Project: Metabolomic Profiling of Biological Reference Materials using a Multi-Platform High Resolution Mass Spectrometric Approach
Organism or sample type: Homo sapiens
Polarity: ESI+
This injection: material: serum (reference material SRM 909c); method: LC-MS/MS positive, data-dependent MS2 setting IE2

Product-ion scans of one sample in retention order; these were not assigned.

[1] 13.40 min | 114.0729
BEGIN PEAKS
• 72.9371	1.00
• 90.9476	0.57
• 108.9581	0.12
• 91.0572	0.10
• 73.0467	0.03
• 86.0711	0.02
END PEAKS

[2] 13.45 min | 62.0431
BEGIN PEAKS
• 62.0432	1.00
• 52.0333	0.05
END PEAKS

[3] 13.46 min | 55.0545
BEGIN PEAKS
• 55.0545	1.00
• 53.0389	0.39
• 53.0025	0.19
• 51.0232	0.02
END PEAKS

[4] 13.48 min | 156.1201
BEGIN PEAKS
• 105.0729	1.00
• 133.1041	0.36
• 113.9635	0.14
• 114.9654	0.12
• 72.9370	0.10
• 132.9763	0.10
• 77.0416	0.10
• 131.9740	0.09
• 90.9475	0.07
• 93.0365	0.05
• 123.0835	0.04
• 73.9375	0.04
• 121.0677	0.03
• 87.0622	0.03
• 91.9481	0.03
• 128.0892	0.02
END PEAKS

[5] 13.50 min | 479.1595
BEGIN PEAKS
• 479.1532	1.00
• 443.1792	0.45
• 407.2021	0.18
• 184.0736	0.05
• 441.1643	0.04
• 389.1936	0.04
• 425.1682	0.03
• 405.1884	0.03
• 259.0331	0.03
• 104.1070	0.02
• 387.1779	0.02
• 92.0793	0.02
• 95.0853	0.02
• 423.4005	0.01
• 131.9557	0.01
• 57.0701	0.01
• 71.9774	0.01
END PEAKS

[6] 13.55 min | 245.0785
BEGIN PEAKS
• 245.0750	1.00
• 171.0049	0.12
• 81.0333	0.09
• 203.9974	0.07
• 209.1152	0.07
• 92.0814	0.06
• 121.1015	0.05
• 214.2104	0.04
• 131.0847	0.04
• 60.9014	0.04
• 82.8977	0.03
END PEAKS

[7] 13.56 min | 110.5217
BEGIN PEAKS
• 87.0039	1.00
• 97.0094	0.26
• 88.0040	0.23
• 96.0092	0.23
• 77.9985	0.06
• 69.0699	0.04
• 90.9475	0.03
• 72.9370	0.03
• 108.0274	0.03
• 106.0146	0.03
• 55.0545	0.02
• 108.9582	0.02
END PEAKS

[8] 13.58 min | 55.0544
BEGIN PEAKS
• 55.0545	1.00
• 53.0389	0.41
• 53.0025	0.21
• 53.2777	0.02
• 51.0231	0.01
END PEAKS

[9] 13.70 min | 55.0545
BEGIN PEAKS
• 55.0545	1.00
• 53.0389	0.35
• 53.0025	0.22
• 51.0234	0.03
END PEAKS

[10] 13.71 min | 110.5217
BEGIN PEAKS
• 87.0039	1.00
• 97.0094	0.33
• 88.0040	0.30
• 96.0092	0.21
• 69.0699	0.07
• 77.9985	0.06
• 55.0545	0.04
• 72.9370	0.04
• 90.9476	0.03
• 106.0147	0.02
END PEAKS

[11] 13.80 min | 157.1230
BEGIN PEAKS
• 115.9639	1.00
• 133.9744	0.52
• 74.9374	0.26
• 105.0729	0.21
• 92.9480	0.17
• 106.0723	0.15
• 134.1064	0.10
• 106.0768	0.09
• 69.0699	0.05
• 133.1040	0.04
• 77.0416	0.03
• 121.1010	0.03
• 93.0698	0.03
• 110.9585	0.03
• 116.9715	0.03
• 55.0545	0.02
• 157.1220	0.02
• 129.0700	0.02
END PEAKS

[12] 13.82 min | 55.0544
BEGIN PEAKS
• 55.0545	1.00
• 53.0389	0.35
• 53.0025	0.18
• 51.0234	0.02
END PEAKS

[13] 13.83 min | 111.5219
BEGIN PEAKS
• 97.0094	1.00
• 88.0040	0.89
• 98.0071	0.78
• 89.0017	0.59
• 106.0146	0.12
• 107.0123	0.12
• 70.9418	0.08
• 109.0276	0.07
• 69.0699	0.05
• 88.9523	0.05
• 57.9350	0.04
• 55.0545	0.03
• 78.9984	0.03
• 70.0652	0.03
• 79.9963	0.03
END PEAKS

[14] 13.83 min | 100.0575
BEGIN PEAKS
• 77.0416	1.00
• 93.0365	0.38
• 79.0209	0.19
• 100.0575	0.18
• 59.0313	0.16
• 75.0260	0.14
• 61.0106	0.12
• 81.0002	0.07
• 62.9898	0.06
• 95.0157	0.06
• 89.0018	0.05
• 98.0070	0.04
• 96.9950	0.04
• 97.0092	0.04
• 88.0041	0.03
• 77.0052	0.03
• 55.0544	0.02
• 95.0521	0.02
END PEAKS

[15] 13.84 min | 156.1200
BEGIN PEAKS
• 105.0729	1.00
• 133.1041	0.36
• 77.0416	0.11
• 93.0365	0.06
• 123.0835	0.04
• 87.0622	0.03
• 121.0676	0.03
• 115.0933	0.02
• 113.9638	0.02
END PEAKS

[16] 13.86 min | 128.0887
BEGIN PEAKS
• 105.0729	1.00
• 77.0416	0.98
• 93.0365	0.33
• 81.0002	0.15
• 62.9899	0.12
• 128.0889	0.08
• 59.0313	0.07
• 75.0260	0.06
• 79.0209	0.05
• 96.9951	0.05
• 111.0915	0.05
• 82.0650	0.04
• 123.0837	0.03
• 121.0680	0.03
• 61.0105	0.03
• 87.0622	0.03
• 100.0576	0.02
END PEAKS

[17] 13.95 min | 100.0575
BEGIN PEAKS
• 77.0416	1.00
• 93.0365	0.39
• 79.0209	0.20
• 100.0576	0.18
• 59.0313	0.16
• 61.0106	0.14
• 75.0260	0.13
• 62.9898	0.08
• 81.0002	0.08
• 95.0158	0.07
• 96.9951	0.04
• 98.0071	0.03
• 77.0053	0.02
END PEAKS

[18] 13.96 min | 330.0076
BEGIN PEAKS
• 98.9840	1.00
• 88.1119	0.16
• 174.9917	0.13
• 312.2892	0.08
• 175.9951	0.07
• 176.9887	0.07
• 294.2144	0.05
• 177.9927	0.04
• 189.1118	0.03
• 294.2785	0.03
• 125.0961	0.02
• 71.0854	0.02
• 276.2044	0.02
END PEAKS

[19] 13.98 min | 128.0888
BEGIN PEAKS
• 105.0729	1.00
• 77.0416	0.95
• 93.0365	0.33
• 81.0002	0.15
• 62.9898	0.13
• 128.0889	0.08
• 59.0313	0.07
• 75.0260	0.05
• 96.9951	0.05
• 111.0917	0.05
• 79.0209	0.04
• 121.0678	0.03
• 123.0834	0.03
• 95.0521	0.03
• 61.0106	0.03
• 82.0651	0.03
• 100.0576	0.02
• 87.0621	0.02
END PEAKS

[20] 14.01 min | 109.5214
BEGIN PEAKS
• 87.0040	1.00
• 96.0092	0.28
• 86.0063	0.04
• 77.9985	0.04
• 72.9370	0.03
• 90.9476	0.02
END PEAKS

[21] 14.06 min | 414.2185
BEGIN PEAKS
• 376.2450	1.00
• 414.2191	0.45
• 354.2635	0.18
• 378.2522	0.10
• 294.2417	0.04
• 184.0736	0.04
• 396.4192	0.03
• 356.2706	0.03
END PEAKS

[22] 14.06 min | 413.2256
BEGIN PEAKS
• 377.2491	1.00
• 413.2221	0.42
• 355.2663	0.20
• 184.0730	0.13
• 295.2454	0.03
• 57.0700	0.03
• 372.1797	0.03
• 71.0854	0.02
END PEAKS

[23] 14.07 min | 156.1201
BEGIN PEAKS
• 105.0730	1.00
• 133.1042	0.39
• 132.9754	0.26
• 113.9637	0.26
• 114.9657	0.22
• 131.9741	0.19
• 72.9372	0.17
• 90.9475	0.11
• 77.0416	0.10
• 73.9376	0.08
• 91.9479	0.05
• 93.0368	0.04
• 92.0805	0.03
• 128.0069	0.03
• 123.0837	0.03
• 121.0682	0.03
• 108.9581	0.03
• 115.9634	0.03
END PEAKS

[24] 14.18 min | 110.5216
BEGIN PEAKS
• 87.0039	1.00
• 97.0094	0.90
• 88.0041	0.79
• 96.0092	0.26
• 106.0147	0.08
• 70.0650	0.04
• 77.9986	0.04
• 72.9370	0.04
• 108.0275	0.03
• 90.9474	0.03
• 78.9986	0.03
• 69.0699	0.02
• 68.0495	0.02
END PEAKS

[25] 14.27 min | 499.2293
BEGIN PEAKS
• 454.1689	1.00
• 184.0730	0.28
• 456.1672	0.12
• 410.2194	0.02
END PEAKS

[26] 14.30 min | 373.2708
BEGIN PEAKS
• 335.2185	1.00
• 219.9899	0.28
• 295.2263	0.14
• 238.0004	0.13
• 337.2247	0.08
• 277.2159	0.06
• 196.9740	0.04
• 332.1158	0.04
• 214.9845	0.04
• 350.1242	0.03
END PEAKS

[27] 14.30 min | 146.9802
BEGIN PEAKS
• 123.9642	1.00
• 64.9273	0.15
• 119.0853	0.06
• 146.9804	0.05
• 105.0701	0.04
• 105.9534	0.03
• 66.0057	0.02
END PEAKS

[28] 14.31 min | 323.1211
BEGIN PEAKS
• 62.9819	1.00
• 323.1224	0.83
• 210.9975	0.15
• 193.1175	0.02
END PEAKS

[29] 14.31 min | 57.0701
BEGIN PEAKS
• 57.0701	1.00
• 53.0025	0.45
END PEAKS

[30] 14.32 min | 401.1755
BEGIN PEAKS
• 401.1722	1.00
• 302.1438	0.35
• 140.0315	0.16
• 383.3293	0.10
• 122.0211	0.09
• 301.1414	0.09
• 289.0488	0.08
• 189.0147	0.07
• 288.0466	0.05
• 141.0346	0.05
• 190.0180	0.05
• 171.0045	0.04
• 300.1537	0.04
• 365.2285	0.03
• 149.0229	0.02
• 365.3195	0.02
• 172.0083	0.02
• 107.9358	0.02
END PEAKS

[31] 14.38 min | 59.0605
BEGIN PEAKS
• 59.0606	1.00
• 55.5295	0.05
• 54.4955	0.05
END PEAKS

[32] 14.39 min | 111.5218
BEGIN PEAKS
• 97.0095	1.00
• 88.0042	0.99
• 98.0071	0.86
• 89.0018	0.63
• 106.0147	0.12
• 107.0122	0.12
• 70.0651	0.07
• 57.9351	0.05
• 69.0699	0.04
• 95.0602	0.03
• 78.9985	0.03
• 79.9965	0.03
• 109.0276	0.03
END PEAKS

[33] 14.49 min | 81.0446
BEGIN PEAKS
• 54.0341	1.00
• 81.0448	0.39
• 79.0541	0.13
• 53.0388	0.03
END PEAKS

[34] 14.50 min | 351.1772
BEGIN PEAKS
• 351.1767	1.00
• 279.1565	0.05
• 307.2244	0.04
• 264.7156	0.02
• 184.0713	0.02
• 274.1762	0.02
• 92.0796	0.01
• 139.0051	0.01
END PEAKS

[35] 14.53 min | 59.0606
BEGIN PEAKS
• 59.0605	1.00
• 52.6731	0.03
END PEAKS

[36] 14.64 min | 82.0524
BEGIN PEAKS
• 67.0417	1.00
• 55.0375	0.79
• 82.0523	0.71
END PEAKS

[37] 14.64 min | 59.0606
BEGIN PEAKS
• 59.0606	1.00
• 50.1900	0.05
END PEAKS

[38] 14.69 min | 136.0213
BEGIN PEAKS
• 136.0214	1.00
• 95.0601	0.02
• 91.0543	0.01
• 109.0759	0.01
• 68.0496	0.01
• 102.1122	0.01
• 103.9012	0.01
• 56.9703	0.01
END PEAKS

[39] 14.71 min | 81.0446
BEGIN PEAKS
• 54.0341	1.00
• 81.0448	0.53
• 79.0540	0.11
• 53.0388	0.04
END PEAKS

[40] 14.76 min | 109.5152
BEGIN PEAKS
• 87.0040	1.00
• 96.0092	0.22
• 77.9986	0.06
• 68.0495	0.04
• 69.0448	0.03
• 86.0063	0.03
• 90.9476	0.03
END PEAKS

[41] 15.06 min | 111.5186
BEGIN PEAKS
• 97.0094	1.00
• 98.0071	0.80
• 88.0041	0.71
• 89.0019	0.52
• 106.0147	0.18
• 107.0123	0.14
• 109.0277	0.05
• 57.9351	0.04
• 70.0648	0.03
• 78.9986	0.03
• 79.9966	0.02
END PEAKS

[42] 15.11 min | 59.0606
BEGIN PEAKS
• 59.0606	1.00
• 53.1705	0.03
END PEAKS

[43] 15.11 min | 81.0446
BEGIN PEAKS
• 54.0341	1.00
• 81.0449	0.49
• 79.0543	0.05
END PEAKS

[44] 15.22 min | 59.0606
BEGIN PEAKS
• 59.0606	1.00
• 54.0529	0.03
END PEAKS

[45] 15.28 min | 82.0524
BEGIN PEAKS
• 67.0417	1.00
• 55.0374	0.95
• 54.0341	0.46
• 66.9538	0.39
END PEAKS

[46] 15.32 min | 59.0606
BEGIN PEAKS
• 59.0606	1.00
• 59.0687	0.27
• 59.0493	0.24
END PEAKS

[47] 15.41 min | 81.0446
BEGIN PEAKS
• 54.0341	1.00
• 81.0451	0.47
• 79.0542	0.08
• 53.0698	0.03
END PEAKS

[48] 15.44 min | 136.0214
BEGIN PEAKS
• 136.0215	1.00
• 95.0602	0.04
• 109.0757	0.02
END PEAKS

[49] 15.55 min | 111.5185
BEGIN PEAKS
• 97.0094	1.00
• 98.0071	0.74
• 88.0041	0.65
• 89.0018	0.47
• 106.0147	0.18
• 107.0120	0.09
• 57.9351	0.04
• 78.9986	0.03
• 109.0272	0.02
END PEAKS

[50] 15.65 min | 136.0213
BEGIN PEAKS
• 136.0214	1.00
• 95.0606	0.02
• 91.0543	0.01
END PEAKS

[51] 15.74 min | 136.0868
BEGIN PEAKS
• 136.0867	1.00
• 91.0540	0.35
END PEAKS

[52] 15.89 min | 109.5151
BEGIN PEAKS
• 87.0039	1.00
• 96.0092	0.24
• 77.9984	0.04
• 69.0447	0.04
• 90.9478	0.04
• 82.0650	0.03
• 86.0064	0.03
• 68.0494	0.03
END PEAKS

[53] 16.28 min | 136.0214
BEGIN PEAKS
• 136.0215	1.00
• 92.0805	0.03
• 91.0542	0.01
END PEAKS

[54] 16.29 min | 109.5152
BEGIN PEAKS
• 87.0039	1.00
• 96.0092	0.25
• 69.0447	0.07
• 77.9983	0.07
• 68.0495	0.05
• 90.9477	0.04
• 82.0651	0.03
• 86.0064	0.03
• 83.0597	0.02
END PEAKS

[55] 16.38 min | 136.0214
BEGIN PEAKS
• 136.0214	1.00
• 92.9999	0.01
• 109.0108	0.01
END PEAKS

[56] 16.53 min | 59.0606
BEGIN PEAKS
• 59.0606	1.00
• 57.1071	0.05
• 52.0882	0.05
END PEAKS

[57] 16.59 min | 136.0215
BEGIN PEAKS
• 136.0215	1.00
• 109.0759	0.03
• 96.0677	0.02
• 95.0603	0.02
• 50.9330	0.01
END PEAKS

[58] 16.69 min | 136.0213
BEGIN PEAKS
• 136.0215	1.00
• 91.0539	0.01
END PEAKS

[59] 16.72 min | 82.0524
BEGIN PEAKS
• 55.0375	1.00
• 67.0417	0.70
• 54.0341	0.55
• 82.0524	0.38
• 55.0546	0.23
END PEAKS

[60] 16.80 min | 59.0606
BEGIN PEAKS
• 59.0605	1.00
• 59.0687	0.35
• 59.0494	0.26
• 58.3042	0.04
END PEAKS

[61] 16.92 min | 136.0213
BEGIN PEAKS
• 136.0215	1.00
• 91.0542	0.02
END PEAKS

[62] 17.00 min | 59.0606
BEGIN PEAKS
• 59.0605	1.00
• 51.9386	0.05
END PEAKS

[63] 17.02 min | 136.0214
BEGIN PEAKS
• 136.0214	1.00
• 136.1120	0.12
• 136.0616	0.10
• 136.0717	0.02
• 136.0751	0.01
END PEAKS

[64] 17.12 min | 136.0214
BEGIN PEAKS
• 136.0214	1.00
• 91.0543	0.02
• 81.9076	0.01
END PEAKS

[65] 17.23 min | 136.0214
BEGIN PEAKS
• 136.0215	1.00
• 81.9138	0.01
END PEAKS

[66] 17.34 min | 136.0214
BEGIN PEAKS
• 136.0215	1.00
• 68.0543	0.01
END PEAKS

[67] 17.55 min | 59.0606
BEGIN PEAKS
• 59.0605	1.00
• 59.0687	0.41
• 59.0493	0.21
• 59.1144	0.03
END PEAKS

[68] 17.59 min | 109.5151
BEGIN PEAKS
• 87.0039	1.00
• 96.0091	0.28
• 77.9985	0.05
• 86.0063	0.02
• 90.9479	0.02
• 72.9369	0.02
• 82.0652	0.02
END PEAKS

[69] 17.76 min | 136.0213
BEGIN PEAKS
• 136.0214	1.00
• 136.0616	0.15
• 136.1121	0.10
• 136.0759	0.02
END PEAKS

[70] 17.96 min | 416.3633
BEGIN PEAKS
• 416.3639	1.00
• 151.0752	0.38
• 191.1062	0.14
• 150.0676	0.11
• 152.0824	0.05
• 164.0826	0.03
• 177.0914	0.02
• 163.0744	0.01
• 408.1801	0.01
END PEAKS

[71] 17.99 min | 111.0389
BEGIN PEAKS
• 97.0094	1.00
• 88.0041	0.85
• 106.0147	0.14
• 109.0276	0.05
• 78.9986	0.04
• 87.0039	0.04
• 57.9350	0.03
END PEAKS

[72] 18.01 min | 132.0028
BEGIN PEAKS
• 62.9292	1.00
• 97.0094	0.99
• 88.0041	0.84
• 121.9660	0.79
• 98.0071	0.62
• 89.0018	0.56
• 90.9765	0.50
• 115.9639	0.20
• 117.9593	0.13
• 100.0242	0.13
• 106.0148	0.12
• 107.0125	0.09
• 118.0339	0.08
• 116.9723	0.06
• 100.0143	0.05
• 118.9672	0.05
• 109.0276	0.05
• 78.9987	0.04
END PEAKS

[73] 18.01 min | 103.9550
BEGIN PEAKS
• 60.0810	1.00
• 62.9292	0.86
• 58.0653	0.10
END PEAKS

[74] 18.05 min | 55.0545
BEGIN PEAKS
• 55.0545	1.00
• 53.0389	0.37
• 53.0025	0.21
• 51.0233	0.02
END PEAKS
